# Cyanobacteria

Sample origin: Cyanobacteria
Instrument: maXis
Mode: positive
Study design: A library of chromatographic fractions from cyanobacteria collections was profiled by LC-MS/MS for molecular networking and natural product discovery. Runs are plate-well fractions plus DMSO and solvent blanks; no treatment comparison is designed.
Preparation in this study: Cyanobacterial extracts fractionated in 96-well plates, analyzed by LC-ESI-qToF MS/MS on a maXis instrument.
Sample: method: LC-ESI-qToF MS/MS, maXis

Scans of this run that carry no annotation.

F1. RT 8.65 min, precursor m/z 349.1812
ProductMz: 136.133 143.032 181.159 189.052 216.929 222.149 226.948 237.149 248.145 251.159 261.082 267.159 274.156 278.912 302.114 303.233 304.221 307.263 307.936 310.067 314.146 321.262 326.653 331.306 345.145 347.126 347.167 347.255 347.296 349.184
Height: 0.08 0.07 0.08 0.08 0.08 0.08 0.06 0.07 0.06 0.06 0.08 0.08 0.08 0.07 0.08 0.07 0.07 0.07 0.07 0.10 0.07 0.08 0.07 0.08 0.09 0.06 0.05 0.22 0.08 1.00

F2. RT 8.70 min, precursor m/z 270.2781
ProductMz: 111.080 113.098 125.137 141.124 155.106 160.128 181.124 193.135 201.861 207.129 225.227 227.175 230.947 233.154 233.789 243.166 251.119 251.199 255.160 268.257 270.281
Height: 0.06 0.06 0.07 0.05 0.05 0.05 0.05 0.06 0.05 0.06 0.06 0.05 0.10 0.07 0.05 0.06 0.05 0.05 0.05 0.06 1.00

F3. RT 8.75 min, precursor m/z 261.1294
ProductMz: 111.044 125.097 185.153 187.054 218.868 221.986 243.101 257.997 259.078 259.114 259.216 261.130
Height: 0.04 0.04 0.05 0.04 0.04 0.06 0.04 0.04 0.04 0.05 0.04 1.00

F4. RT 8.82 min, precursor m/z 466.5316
ProductMz: 132.993 226.953 242.282 265.962 279.148 327.932 373.218 436.249 463.270 463.769 464.288 464.343 464.796 466.535
Height: 0.10 0.08 0.07 0.10 0.07 0.07 0.07 0.10 0.12 0.06 0.10 0.06 0.07 1.00

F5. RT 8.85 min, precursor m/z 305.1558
ProductMz: 150.022 161.107 200.170 213.121 224.883 247.001 256.835 261.065 262.856 303.062 303.103 303.149 303.176 305.155
Height: 0.05 0.08 0.06 0.06 0.07 0.07 0.06 0.07 0.05 0.06 0.14 0.07 0.05 1.00

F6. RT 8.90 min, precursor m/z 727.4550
ProductMz: 135.076 177.057 187.056 226.948 235.130 249.145 252.878 282.901 352.171 380.247 415.909 424.903 441.292 449.031 451.941 455.112 464.878 471.856 486.836 559.355 592.078 622.971 639.884 645.753 656.107 657.369 674.955 675.311 678.190 718.665 723.438 724.490 725.532 725.639 727.460
Height: 0.08 0.10 0.10 0.09 0.11 0.09 0.10 0.10 0.09 0.12 0.10 0.07 0.08 0.08 0.10 0.11 0.09 0.08 0.09 0.11 0.10 0.08 0.08 0.08 0.14 0.05 0.08 0.11 0.10 0.10 0.09 0.09 0.08 0.10 1.00

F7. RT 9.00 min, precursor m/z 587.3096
ProductMz: 88.070 111.975 145.103 151.072 191.082 196.156 197.975 208.966 242.927 263.163 271.168 273.093 289.091 297.174 316.000 319.129 332.169 337.102 339.137 340.142 366.176 377.177 382.832 413.181 413.264 414.179 424.196 428.213 429.215 444.211 445.225 447.048 467.235 471.200 532.333 587.304
Height: 0.11 0.08 0.07 0.11 0.09 0.09 0.08 0.10 0.08 0.08 0.20 0.07 0.09 0.08 0.11 0.07 0.08 0.11 1.00 0.58 0.09 0.09 0.09 0.15 0.08 0.07 0.09 0.41 0.11 0.08 0.10 0.08 0.08 0.08 0.08 0.23

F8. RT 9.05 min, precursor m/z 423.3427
ProductMz: 111.088 129.127 153.115 191.906 197.132 220.935 226.959 288.917 289.159 318.162 334.370 341.060 347.303 353.218 355.832 382.129 420.293 421.224 421.282 423.342
Height: 0.07 0.06 0.06 0.06 0.06 0.04 0.07 0.06 0.05 0.06 0.07 0.05 0.07 0.06 0.04 0.05 0.06 0.10 0.07 1.00

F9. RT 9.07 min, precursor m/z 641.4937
ProductMz: 107.968 139.944 158.962 161.008 185.988 226.954 231.949 236.909 276.133 279.081 287.148 303.142 325.050 355.853 362.922 372.164 418.874 419.827 430.906 437.153 437.450 438.066 446.269 459.283 465.438 499.224 503.158 518.904 536.589 572.332 577.376 596.781 597.449 623.424 639.406 641.495
Height: 0.08 0.07 0.12 0.05 0.05 0.13 0.07 0.06 0.07 0.07 0.06 0.05 0.06 0.05 0.06 0.06 0.05 0.06 0.06 0.05 0.06 0.05 0.06 0.06 0.07 0.05 0.05 0.05 0.06 0.07 0.05 0.05 0.07 0.05 0.36 1.00

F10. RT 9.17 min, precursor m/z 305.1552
ProductMz: 107.072 123.115 137.911 178.094 204.143 220.934 225.917 238.907 252.942 260.888 262.853 263.916 287.236 290.060 303.166 303.229 305.159
Height: 0.06 0.06 0.07 0.06 0.05 0.06 0.05 0.05 0.06 0.06 0.06 0.06 0.07 0.05 0.07 0.06 1.00

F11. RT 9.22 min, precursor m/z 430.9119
ProductMz: 113.134 127.149 129.055 131.942 141.127 158.965 226.951 245.116 252.874 263.173 293.180 294.936 296.868 301.157 313.853 339.214 361.106 362.185 362.928 365.868 373.348 387.254 389.137 396.830 397.242 399.224 415.256 416.247 427.884 428.213 428.321 428.382 428.411 429.029 429.172 429.314
Height: 0.07 0.09 0.09 0.06 0.07 0.24 1.00 0.08 0.07 0.09 0.08 0.08 0.07 0.07 0.09 0.09 0.06 0.11 0.07 0.08 0.07 0.06 0.08 0.07 0.07 0.07 0.08 0.08 0.08 0.07 0.07 0.08 0.07 0.07 0.08 0.25

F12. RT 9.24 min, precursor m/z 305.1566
ProductMz: 75.872 121.098 218.865 219.959 280.920 283.692 291.967 298.802 303.108 303.137 303.228 303.294 305.159
Height: 0.05 0.05 0.04 0.04 0.04 0.06 0.06 0.04 0.20 0.04 0.06 0.05 1.00

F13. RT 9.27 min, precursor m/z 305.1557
ProductMz: 132.984 146.061 172.092 207.212 213.083 216.900 238.911 239.915 249.136 252.866 272.931 287.172 299.232 302.128 303.111 303.146 305.157
Height: 0.04 0.04 0.04 0.05 0.04 0.04 0.04 0.05 0.05 0.04 0.05 0.04 0.04 0.04 0.07 0.11 1.00

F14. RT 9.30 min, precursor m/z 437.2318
ProductMz: 140.897 184.886 235.127 263.157 288.936 303.936 320.869 351.660 371.159 389.329 396.160 410.868 435.245 435.304 437.236
Height: 0.07 0.14 0.15 0.07 0.06 0.06 0.08 0.06 0.12 0.07 0.07 0.09 0.07 0.07 1.00

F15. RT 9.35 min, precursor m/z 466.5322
ProductMz: 109.102 131.081 133.087 181.004 201.075 214.253 226.952 235.133 239.133 249.973 265.975 283.900 341.303 357.183 362.726 373.214 395.171 396.200 427.011 463.299 463.779 464.304 466.534
Height: 0.06 0.03 0.04 0.03 0.03 0.04 0.05 0.02 0.05 0.03 0.03 0.03 0.03 0.05 0.04 0.04 0.04 0.04 0.04 0.16 0.13 0.03 1.00

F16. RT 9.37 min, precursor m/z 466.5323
ProductMz: 169.085 173.081 197.161 201.081 262.028 265.963 265.989 279.824 287.878 289.156 307.867 327.935 331.009 359.297 363.284 385.244 399.133 427.168 429.788 449.302 451.422 458.742 461.188 463.298 463.782 464.296 466.534
Height: 0.04 0.04 0.05 0.05 0.04 0.03 0.04 0.04 0.04 0.05 0.03 0.04 0.05 0.04 0.04 0.04 0.04 0.04 0.04 0.04 0.05 0.05 0.04 0.15 0.08 0.05 1.00

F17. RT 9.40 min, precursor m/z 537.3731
ProductMz: 117.093 143.029 173.080 193.115 194.127 200.950 201.869 208.141 222.166 226.950 235.132 236.135 239.126 243.837 263.162 264.165 265.961 277.182 291.183 292.206 308.230 319.224 320.231 321.238 333.941 337.855 338.854 393.298 394.306 401.948 421.273 472.904 489.810 491.371 535.323 537.372
Height: 0.06 0.06 0.07 0.11 0.12 0.06 0.07 0.07 0.16 0.07 1.00 0.08 0.26 0.07 0.48 0.10 0.07 0.12 0.07 0.11 0.07 0.42 0.18 0.14 0.07 0.06 0.08 0.26 0.07 0.07 0.07 0.09 0.10 0.12 0.21 0.19

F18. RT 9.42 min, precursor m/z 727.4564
ProductMz: 99.112 126.025 221.070 226.953 227.977 247.136 252.873 265.963 270.972 288.912 291.156 315.883 327.056 327.236 362.916 368.262 402.268 417.198 455.319 501.298 503.190 515.357 524.821 545.036 582.726 592.927 593.814 601.243 618.851 623.305 664.428 685.055 694.456 725.260 725.456 727.464
Height: 0.07 0.08 0.07 0.20 0.07 0.07 0.10 0.07 0.08 0.08 0.11 0.12 0.08 0.07 0.08 0.08 0.10 0.08 0.07 0.08 0.07 0.09 0.07 0.07 0.07 0.07 0.11 0.08 0.09 0.09 0.10 0.07 0.09 0.09 0.12 1.00

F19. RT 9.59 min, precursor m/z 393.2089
ProductMz: 111.117 122.101 129.990 149.017 165.169 167.034 184.888 189.046 256.818 256.965 264.906 272.149 303.232 318.886 320.869 323.205 331.167 334.308 362.192 362.673 367.273 379.902 385.208 389.104 390.236 391.105 391.181 391.209 391.236 391.309 393.210
Height: 0.05 0.05 0.05 0.04 0.04 0.04 0.04 0.05 0.04 0.04 0.05 0.04 0.04 0.04 0.05 0.05 0.05 0.04 0.05 0.04 0.05 0.04 0.05 0.05 0.04 0.04 0.03 0.08 0.05 0.05 1.00

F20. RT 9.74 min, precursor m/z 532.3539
ProductMz: 158.969 180.996 210.116 218.145 226.950 235.127 246.148 263.157 296.234 319.235 329.692 377.214 380.275 395.915 439.297 459.283 465.218 467.268 467.359 487.923 496.795 499.304 507.301 521.351 521.865 522.866 529.320 529.555 529.821 529.875 530.328 530.381 530.425 530.528 530.815 532.359
Height: 0.08 0.10 0.10 0.09 0.07 0.09 0.08 0.09 0.08 0.12 0.10 0.09 0.08 0.08 0.09 0.09 0.25 0.10 0.08 0.08 0.08 0.10 0.09 0.09 0.25 0.09 0.16 0.10 0.18 0.16 0.08 0.09 0.08 0.09 0.10 1.00

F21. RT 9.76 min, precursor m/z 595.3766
ProductMz: 124.939 166.088 217.199 226.952 250.901 259.088 268.080 295.190 335.208 338.715 345.159 358.082 362.921 374.884 382.397 427.229 441.267 456.836 460.798 462.873 492.911 503.377 522.579 524.305 525.283 526.291 552.935 563.870 568.060 575.059 590.840 591.372 592.326 593.302 593.421 595.380
Height: 0.09 0.07 0.09 0.08 0.09 0.07 0.08 0.09 0.08 0.08 0.10 0.07 0.08 0.07 0.07 0.07 0.07 0.13 0.07 0.08 0.07 0.08 0.10 0.07 0.09 0.08 0.07 0.10 0.09 0.07 0.07 0.08 0.08 0.13 0.08 1.00

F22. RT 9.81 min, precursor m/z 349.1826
ProductMz: 279.990 281.911 310.898 326.663 330.173 347.127 347.176 349.184
Height: 0.05 0.07 0.04 0.10 0.04 0.05 0.05 1.00

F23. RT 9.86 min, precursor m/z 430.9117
ProductMz: 129.992 149.022 158.964 159.117 167.041 226.952 227.957 228.954 252.872 288.917 303.131 307.227 308.897 311.292 320.864 335.120 344.837 347.652 350.284 356.160 359.281 362.931 365.057 388.847 389.191 391.212 398.202 398.242 413.801 415.257 427.249 427.303 428.216 428.266 429.248 429.320
Height: 0.06 0.07 0.32 0.06 0.06 1.00 0.10 0.08 0.06 0.05 0.07 0.06 0.05 0.08 0.09 0.09 0.07 0.08 0.06 0.07 0.08 0.07 0.06 0.09 0.06 0.09 0.06 0.07 0.06 0.11 0.08 0.10 0.06 0.06 0.10 0.29

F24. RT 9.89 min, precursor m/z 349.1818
ProductMz: 129.985 213.019 237.118 278.144 282.908 309.093 318.169 347.166 347.252 349.183
Height: 0.06 0.05 0.06 0.06 0.05 0.05 0.06 0.06 0.05 1.00

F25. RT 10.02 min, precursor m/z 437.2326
ProductMz: 226.952 231.070 243.936 252.875 252.880 275.113 288.922 301.175 302.176 306.896 308.887 320.863 321.862 331.165 360.333 369.164 371.170 391.288 406.226 407.211 415.241 416.247 433.132 433.207 434.131 434.209 434.286 434.367 435.218 435.287 437.238
Height: 0.07 0.01 0.01 0.01 0.02 0.01 0.01 0.01 0.02 0.03 0.02 0.04 0.01 0.01 0.02 0.01 0.02 0.02 0.02 0.02 0.01 0.02 0.02 0.01 0.02 0.01 0.03 0.01 0.04 0.01 1.00

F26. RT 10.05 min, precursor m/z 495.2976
ProductMz: 139.039 158.965 172.861 173.073 226.952 320.876 356.905 362.921 368.159 414.973 422.458 426.259 430.911 447.232 455.274 463.772 469.257 492.501 492.799 493.378 493.544 495.297
Height: 0.04 0.04 0.03 0.03 0.20 0.03 0.03 0.02 0.02 0.03 0.02 0.04 0.03 0.03 0.03 0.03 0.03 0.02 0.04 0.03 0.03 1.00

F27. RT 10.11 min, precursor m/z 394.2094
ProductMz: 120.989 123.097 144.078 149.022 173.120 181.052 184.891 221.121 239.148 261.098 267.166 312.335 341.185 355.196 362.177 391.287 392.201 394.209
Height: 0.42 0.67 0.46 0.46 0.39 0.33 0.39 0.36 0.54 0.45 0.52 0.38 0.35 0.34 0.59 0.36 0.54 1.00

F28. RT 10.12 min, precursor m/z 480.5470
ProductMz: 170.057 184.926 256.305 262.918 264.874 265.957 277.922 284.185 291.237 311.691 345.892 411.191 411.223 439.726 441.297 442.292 477.317 480.548
Height: 0.07 0.05 0.05 0.05 0.06 0.06 0.07 0.05 0.06 0.06 0.05 0.06 0.06 0.04 0.11 0.05 0.05 1.00

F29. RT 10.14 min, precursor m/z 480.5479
ProductMz: 123.946 127.146 129.983 130.167 173.857 174.945 195.148 206.199 226.958 243.290 254.146 255.910 279.041 284.820 308.170 373.202 389.804 395.123 400.724 417.689 418.866 424.243 439.263 442.317 443.293 447.283 459.761 465.334 477.290 478.285 480.548
Height: 0.07 0.05 0.06 0.06 0.04 0.06 0.06 0.05 0.07 0.04 0.06 0.04 0.07 0.05 0.05 0.05 0.05 0.04 0.04 0.04 0.04 0.05 0.05 0.04 0.04 0.06 0.05 0.04 0.05 0.04 1.00

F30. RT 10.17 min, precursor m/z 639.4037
ProductMz: 160.965 184.118 187.138 197.972 226.951 258.150 283.256 284.245 292.240 296.179 336.919 356.901 365.232 372.233 380.954 401.945 427.874 437.155 457.144 508.139 568.905 569.306 577.286 583.894 602.864 636.401 636.457 637.312 637.351 637.402 639.406
Height: 0.10 0.12 0.11 0.09 0.09 0.08 0.15 0.09 0.08 0.08 0.08 0.09 0.08 0.09 0.08 0.08 0.10 0.09 0.08 0.08 0.08 0.05 0.10 0.08 0.10 0.11 0.08 0.15 0.12 0.10 1.00

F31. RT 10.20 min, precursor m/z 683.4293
ProductMz: 158.968 209.038 226.950 229.105 235.124 250.095 272.945 295.108 319.139 320.862 343.257 343.969 352.934 389.851 401.941 447.919 465.785 479.008 525.335 547.171 559.314 569.774 610.590 613.336 613.377 614.340 624.861 638.054 652.259 668.441 679.409 679.456 680.397 681.447 681.917 683.431
Height: 0.07 0.07 0.20 0.07 0.08 0.08 0.08 0.08 0.07 0.08 0.07 0.07 0.08 0.07 0.09 0.09 0.07 0.07 0.08 0.07 0.08 0.08 0.09 0.17 0.07 0.09 0.08 0.07 0.08 0.07 0.07 0.07 0.09 0.13 0.07 1.00

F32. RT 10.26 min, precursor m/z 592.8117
ProductMz: 174.087 221.153 226.944 238.096 252.870 253.132 253.867 282.309 308.900 309.170 320.951 326.785 329.207 354.880 365.156 374.849 388.849 403.298 423.235 430.922 454.844 456.840 457.280 459.329 492.555 504.113 524.819 525.282 526.290 527.284 549.039 555.348 573.394 589.901 590.394 590.434
Height: 0.62 0.56 0.51 0.57 0.99 0.56 0.61 0.50 0.57 0.61 0.61 0.60 0.53 0.62 0.51 0.54 0.56 0.72 0.50 0.49 0.57 0.61 0.51 0.49 0.51 0.53 0.79 1.00 0.54 0.53 0.53 0.54 0.57 0.54 0.78 0.58

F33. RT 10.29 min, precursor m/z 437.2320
ProductMz: 129.990 165.013 185.899 252.877 253.872 301.191 303.895 306.896 320.860 335.361 347.686 356.168 371.021 406.218 434.255 434.287 434.761 435.214 435.272 437.237
Height: 0.08 0.07 0.08 0.14 0.07 0.07 0.08 0.08 0.10 0.10 0.09 0.07 0.07 0.10 0.09 0.18 0.08 0.06 0.08 1.00

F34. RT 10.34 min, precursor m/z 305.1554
ProductMz: 103.058 158.964 169.046 175.833 184.894 199.023 215.189 216.906 231.080 238.905 261.139 267.110 268.857 303.105 303.135 305.158
Height: 0.03 0.04 0.03 0.02 0.03 0.02 0.02 0.02 0.02 0.03 0.02 0.02 0.02 0.05 0.14 1.00

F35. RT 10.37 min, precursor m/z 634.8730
ProductMz: 121.063 158.964 221.941 226.952 291.155 292.869 294.939 295.019 336.765 362.925 363.147 363.927 364.923 365.106 365.959 370.963 397.908 411.190 421.284 430.917 467.181 481.297 496.869 497.721 498.902 499.898 566.363 568.852 569.324 591.296 600.379 617.413 619.444 621.660 631.416 632.318
Height: 0.12 0.21 0.08 1.00 0.08 0.08 0.09 0.09 0.10 0.72 0.08 0.13 0.08 0.10 0.08 0.10 0.09 0.08 0.08 0.76 0.10 0.09 0.09 0.08 0.31 0.08 0.10 0.08 0.11 0.14 0.09 0.09 0.11 0.09 0.08 0.08

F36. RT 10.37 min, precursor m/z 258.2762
ProductMz: 115.963 133.085 159.090 174.130 189.084 215.887 216.882 234.054 252.022 256.174 256.257
Height: 0.83 0.91 0.79 0.96 0.85 0.77 0.87 0.77 0.89 0.74 1.00

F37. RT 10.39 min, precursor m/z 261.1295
ProductMz: 181.164 187.070 211.966 217.895 218.147 218.883 219.057 220.183 258.269 259.079 259.122 259.224 259.285 261.132
Height: 0.02 0.02 0.02 0.03 0.02 0.02 0.03 0.02 0.03 0.04 0.04 0.02 0.02 1.00

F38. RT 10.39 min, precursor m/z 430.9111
ProductMz: 65.952 90.976 127.149 158.964 184.896 187.059 189.071 226.952 273.129 293.214 294.936 311.289 315.866 359.893 387.250 388.349 397.242 415.246 416.250 420.003 428.225 428.287 428.733 429.166 429.236 429.282 429.319
Height: 0.07 0.09 0.08 0.18 0.09 0.08 0.09 1.00 0.08 0.09 0.07 0.09 0.08 0.09 0.09 0.14 0.11 0.07 0.07 0.08 0.10 0.11 0.12 0.15 0.14 0.14 0.16

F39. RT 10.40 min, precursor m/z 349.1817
ProductMz: 308.114 347.088 347.176 347.289 349.184
Height: 0.05 0.05 0.05 0.06 1.00

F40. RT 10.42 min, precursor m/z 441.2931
ProductMz: 123.113 166.985 175.011 175.124 188.109 191.834 207.880 226.181 262.912 269.098 273.064 295.201 306.893 308.887 371.167 396.176 398.267 399.230 406.218 438.254 438.509 438.834 439.138 439.267 439.339 439.410 441.296
Height: 0.09 0.11 0.09 0.09 0.14 0.11 0.09 0.09 0.07 0.10 0.11 0.09 0.10 0.08 0.08 0.08 0.09 0.13 0.11 0.32 0.08 0.09 0.08 0.09 0.08 0.10 1.00
